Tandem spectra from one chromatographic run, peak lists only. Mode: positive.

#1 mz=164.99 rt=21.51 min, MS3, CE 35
	128.94=32
	146.86=100

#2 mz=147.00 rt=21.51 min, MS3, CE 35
	68.94=100
	111.06=14
	128.97=16

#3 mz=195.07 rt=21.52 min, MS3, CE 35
	125.01=9
	167.13=100

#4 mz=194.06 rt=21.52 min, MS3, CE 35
	97.02=8
	124.80=4
	166.12=100
	176.08=4
	177.10=4

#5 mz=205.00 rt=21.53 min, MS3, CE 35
	130.72=100

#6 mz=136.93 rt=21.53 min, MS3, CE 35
	68.57=100

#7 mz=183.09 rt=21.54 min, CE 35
	128.96=10
	146.82=50
	164.92=100

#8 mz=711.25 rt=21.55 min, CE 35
	348.00=9
	366.12=11
	367.23=100
	459.64=8
	602.54=8
	658.37=7

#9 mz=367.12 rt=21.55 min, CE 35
	205.08=100

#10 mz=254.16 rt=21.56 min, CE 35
	194.11=43
	195.09=100
	196.13=64
	212.03=4
	221.13=6
	237.20=30
	238.14=39

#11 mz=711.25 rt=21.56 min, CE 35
	268.41=23
	365.52=13
	367.55=100
	389.67=9
	531.31=11
	601.02=9
	614.33=14
	659.29=21
	677.43=94

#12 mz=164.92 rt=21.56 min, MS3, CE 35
	128.74=25
	146.96=100

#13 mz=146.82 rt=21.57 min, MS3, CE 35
	68.85=100
	102.96=6
	128.91=47

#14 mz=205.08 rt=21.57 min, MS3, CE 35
	146.50=100

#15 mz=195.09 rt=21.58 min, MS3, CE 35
	126.12=4
	150.32=7
	167.06=100

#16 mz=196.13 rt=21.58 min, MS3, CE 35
	98.12=8
	98.95=6
	125.98=15
	168.04=100

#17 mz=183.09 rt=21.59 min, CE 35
	128.93=10
	141.92=5
	146.85=53
	164.91=100

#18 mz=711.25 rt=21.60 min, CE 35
	367.23=100
	530.30=15
	582.19=6
	675.40=10
	701.06=40

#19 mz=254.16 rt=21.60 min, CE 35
	194.08=23
	195.13=100
	196.16=78
	221.22=7
	237.11=21
	238.19=40

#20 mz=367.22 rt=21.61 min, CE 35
	205.04=100
	206.05=6
	254.26=31
	301.19=4
	349.06=5

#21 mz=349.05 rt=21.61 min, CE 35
	118.96=36
	136.97=100
	149.07=21
	187.13=5
	233.10=56
	233.91=15
	234.96=9
	268.90=7
	305.41=99
	307.23=18
	326.75=30
	338.36=92

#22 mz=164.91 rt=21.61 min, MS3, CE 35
	128.88=15
	146.88=100

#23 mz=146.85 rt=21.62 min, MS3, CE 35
	68.70=100
	70.98=14
	111.11=13
	119.17=8
	128.98=12

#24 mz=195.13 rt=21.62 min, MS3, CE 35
	97.75=5
	125.01=5
	166.18=15
	167.14=100

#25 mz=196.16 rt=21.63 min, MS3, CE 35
	97.98=4
	99.00=6
	124.92=6
	126.07=9
	167.08=10
	168.05=100

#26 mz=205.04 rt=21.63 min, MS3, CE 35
	202.87=100

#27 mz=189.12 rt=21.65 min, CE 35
	85.96=100
	143.06=17
	160.31=6
	171.03=22

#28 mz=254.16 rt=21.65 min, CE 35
	194.09=39
	195.10=100
	196.15=63
	237.12=30
	238.12=36

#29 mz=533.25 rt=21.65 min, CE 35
	189.06=100
	218.10=10
	240.19=7
	242.15=7
	318.49=5
	371.20=6
	414.36=6
	471.45=10
	484.91=6
	498.37=23
	514.82=9
	515.97=19

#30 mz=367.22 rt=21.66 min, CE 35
	205.04=100
	206.10=4
	254.08=9

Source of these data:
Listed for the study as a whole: food metagenome, blank sample
Mass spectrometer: LTQ-FT (Thermo Fisher Scientific)
This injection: food: Pork hum; organism: food metagenome
Dataset: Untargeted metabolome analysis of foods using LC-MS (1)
